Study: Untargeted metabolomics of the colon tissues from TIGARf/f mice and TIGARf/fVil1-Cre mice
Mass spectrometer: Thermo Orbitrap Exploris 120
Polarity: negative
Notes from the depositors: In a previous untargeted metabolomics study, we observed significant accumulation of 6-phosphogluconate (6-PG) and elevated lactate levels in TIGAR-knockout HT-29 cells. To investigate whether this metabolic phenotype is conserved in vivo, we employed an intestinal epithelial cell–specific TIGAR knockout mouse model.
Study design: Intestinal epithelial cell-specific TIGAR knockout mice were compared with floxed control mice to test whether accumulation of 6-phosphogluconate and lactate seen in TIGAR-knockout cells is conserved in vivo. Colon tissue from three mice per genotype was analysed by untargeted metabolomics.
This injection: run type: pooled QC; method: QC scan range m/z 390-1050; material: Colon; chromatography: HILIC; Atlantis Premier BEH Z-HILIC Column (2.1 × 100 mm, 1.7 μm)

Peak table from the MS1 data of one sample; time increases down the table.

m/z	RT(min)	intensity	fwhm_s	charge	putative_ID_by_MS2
968.4735	4.25	7.1e4	2	-
792.4816	4.25	6.9e4	3	2
874.4861	4.25	6.8e4	2	-
969.4616	4.25	6.4e4	2	-
642.9805	4.25	6.4e4	4	-
1009.4735	4.25	6.1e4	2	2
799.9650	4.25	6.0e4	2	1
887.4550	4.25	6.0e4	3	-
899.4331	4.25	6.0e4	3	-
800.0149	4.25	5.9e4	2	-
410.9866	4.26	3.3e5	17	1
492.9898	4.26	2.2e5	8	1
591.0242	4.26	1.5e5	5	1
918.9807	4.26	1.5e5	9	1
938.9490	4.26	1.4e5	2	-
427.0179	4.26	1.1e5	13	-
950.9282	4.26	9.8e4	3	-
709.9779	4.26	8.6e4	2	-
928.4560	4.26	7.0e4	3	-
981.4372	4.26	6.4e4	3	-
939.4461	4.26	6.2e4	2	-
905.9775	4.26	6.1e4	15	1
860.9932	4.27	2.0e5	5	1
836.9786	4.27	1.4e5	21	-
823.9759	4.27	8.2e4	19	1
696.9885	4.27	1.5e5	7	1
796.9585	4.27	1.4e5	18	1
614.9858	4.27	6.8e4	17	-
754.9752	4.29	1.8e5	24	1
714.9551	4.29	1.7e5	22	1
741.9739	4.29	1.1e5	23	1
608.9908	4.29	9.6e4	24	-
526.9875	4.29	6.5e4	26	-
672.9715	4.30	1.5e5	26	1
632.9517	4.30	1.3e5	25	1
659.9711	4.31	1.3e5	17	1
590.9674	4.31	7.9e4	22	1
730.9301	4.32	6.8e4	15	-
444.9842	4.32	6.5e4	26	-
814.9849	4.41	6.0e4	26	-
577.9682	4.43	7.4e4	62	1
555.0776	4.53	6.3e4	4	1
413.0525	4.54	1.4e5	4	1
495.0560	4.54	9.5e4	5	1
577.0594	4.54	9.3e4	5	1
743.0444	4.54	6.2e4	5	1
825.0476	4.54	6.1e4	5	1
481.0077	4.62	2.2e5	4	1
399.0044	4.62	1.8e5	4	1
645.0147	4.62	1.5e5	4	1
565.9859	4.62	1.1e5	4	-
750.9791	4.62	9.8e4	4	1
832.0959	4.62	9.0e4	4	1
647.9891	4.62	8.2e4	4	-
832.9822	4.62	8.2e4	4	1
1007.1950	4.62	6.8e4	3	1
563.0113	4.63	2.0e5	4	1
737.2255	4.63	1.1e5	3	1	C39H33F3N6O4P-
483.9822	4.63	9.4e4	4	-
656.1078	4.63	8.9e4	3	-
738.1108	4.63	7.8e4	3	1
740.1998	4.63	7.7e4	3	1
668.9765	4.63	7.6e4	4	1
562.1259	4.63	7.4e4	3	1
644.1287	4.63	7.3e4	4	1
502.9894	4.63	6.2e4	4	-
903.0054	4.75	7.9e4	38	-
714.9552	4.77	8.6e4	39	-
821.0026	4.86	1.3e5	39	-
463.0118	4.87	1.1e5	64	-
836.9792	4.87	7.1e4	39	-
675.9460	4.89	6.1e4	39	-
572.0802	4.97	1.4e5	3	1
814.9849	4.97	6.9e4	38	-
732.9824	5.01	1.0e5	39	-
542.0610	5.05	8.3e4	3	-
624.0641	5.05	7.6e4	3	1
460.0577	5.05	6.6e4	3	-
812.0315	5.05	6.6e4	3	1
627.0182	5.12	7.1e4	39	-
650.9795	5.16	7.9e4	39	-
545.0152	5.16	7.1e4	40	-
432.0432	5.21	6.5e4	4	1
514.0466	5.21	6.3e4	4	1
664.1179	5.21	6.7e4	3	1
540.0535	5.29	1.4e6	4	1
562.0357	5.29	2.5e5	3	1
662.1015	5.29	2.3e5	4	1
684.0829	5.29	1.3e5	3	1
644.0390	5.29	1.1e5	3	1
806.0789	5.29	1.0e5	3	1
747.0789	5.29	8.7e4	4	1
724.0760	5.29	8.0e4	3	-
706.0651	5.29	7.5e4	3	1
647.0137	5.29	6.6e4	3	1
684.0077	5.30	7.5e4	5	1
766.0108	5.30	7.4e4	5	1
663.0191	5.30	6.4e4	5	1
414.0363	5.30	1.7e5	5	1
853.1179	5.30	1.7e5	3	1
496.0396	5.30	1.4e5	5	1
578.0429	5.30	1.2e5	5	-
831.1364	5.30	1.2e5	3	1
793.0219	5.30	7.4e4	4	-
581.0167	5.30	7.1e4	5	1
1044.1353	5.30	6.2e4	2	1
753.0517	5.30	6.0e4	3	1
550.0612	5.31	5.1e5	3	1
444.0217	5.31	3.7e5	3	1
528.0796	5.31	3.6e5	2	1
635.0391	5.31	3.4e5	3	1
741.0789	5.31	3.3e5	2	-
719.0965	5.31	2.4e5	2	-
826.0563	5.31	2.2e5	2	-
441.0472	5.31	2.0e5	3	1
910.1134	5.31	1.7e5	2	-
523.0502	5.31	1.6e5	3	1
932.0955	5.31	1.6e5	2	-
735.0663	5.31	1.4e5	2	-
566.0360	5.31	1.4e5	2	-
632.0645	5.31	1.3e5	3	-
605.0538	5.31	1.3e5	4	1
757.0532	5.31	1.3e5	2	-
651.0131	5.31	1.3e5	3	-
613.0572	5.31	1.2e5	3	-
804.0744	5.31	1.1e5	2	-
820.0382	5.31	1.1e5	3	-
720.0169	5.31	1.0e5	3	-
687.0565	5.31	1.0e5	4	1
608.0260	5.31	9.8e4	3	1
544.0484	5.31	9.7e4	2	1
714.0669	5.31	9.5e4	3	-
1017.0728	5.31	9.1e4	2	-
459.9956	5.31	8.3e4	3	-
1011.0548	5.31	8.0e4	3	-
796.0702	5.31	7.3e4	3	-
690.0301	5.31	7.2e4	4	1
526.0251	5.31	6.7e4	4	-
629.0264	5.31	6.7e4	2	-
799.0421	5.31	6.2e4	3	-
823.0822	5.31	6.2e4	3	-
717.0423	5.31	6.0e4	3	-
464.0545	5.32	2.1e5	2	1
442.0722	5.32	1.6e5	2	-
655.0715	5.32	1.4e5	2	-
633.0919	5.32	1.1e5	2	-
846.0884	5.32	1.0e5	2	1
549.0322	5.32	8.7e4	2	-
740.0491	5.32	8.6e4	2	-
931.0662	5.32	6.8e4	2	-
499.0136	5.33	6.2e4	5	1
660.0458	5.34	9.8e4	5	-
564.0276	5.38	7.0e4	9	1
482.0242	5.38	6.7e4	9	1
649.0087	5.38	6.0e4	22	-
646.0307	5.38	5.9e4	9	1
400.0209	5.39	6.7e4	8	1
567.0049	5.39	6.4e4	20	1
751.9951	5.39	6.2e4	9	1
438.9973	5.53	6.2e4	3	-
606.0745	5.56	1.1e6	3	1
628.0562	5.56	4.1e5	3	1
732.0417	5.56	1.8e5	3	1
650.0387	5.56	1.5e5	3	1
814.0446	5.56	1.4e5	3	1
896.0476	5.56	9.2e4	3	1
710.0593	5.56	8.9e4	3	1
473.0065	5.56	8.1e4	3	1
451.0245	5.56	7.4e4	3	-
555.0101	5.56	7.3e4	3	1
637.0132	5.56	6.9e4	3	1
713.0333	5.56	6.6e4	3	1
410.9868	5.60	1.5e5	22	-
821.0029	5.61	1.1e5	20	1
738.9999	5.62	1.8e5	20	1
469.0290	5.62	1.6e5	22	-
390.0001	5.62	9.4e4	22	-
741.9741	5.62	6.6e4	22	-
577.9682	5.62	6.3e4	21	1
672.9714	5.63	1.1e5	21	-
463.0120	5.63	8.1e4	23	-
903.0057	5.63	6.1e4	19	1
656.9969	5.64	2.3e5	21	1
551.0324	5.64	1.8e5	21	1
633.0356	5.64	1.6e5	21	1
574.9938	5.64	1.5e5	21	1
659.9715	5.64	9.3e4	21	1
554.0068	5.64	7.5e4	22	-
472.0035	5.64	7.2e4	21	-
636.0099	5.64	6.9e4	23	-
590.9677	5.64	6.2e4	21	1
754.9747	5.65	9.6e4	21	-
492.9903	5.65	8.5e4	22	1
732.9828	5.68	7.8e4	21	1
608.9922	5.68	6.2e4	8	1
511.0187	5.69	1.6e5	3	1
593.0221	5.69	1.4e5	3	1
675.0249	5.69	1.1e5	3	1
757.0277	5.69	9.8e4	3	1
595.9967	5.69	7.2e4	3	-
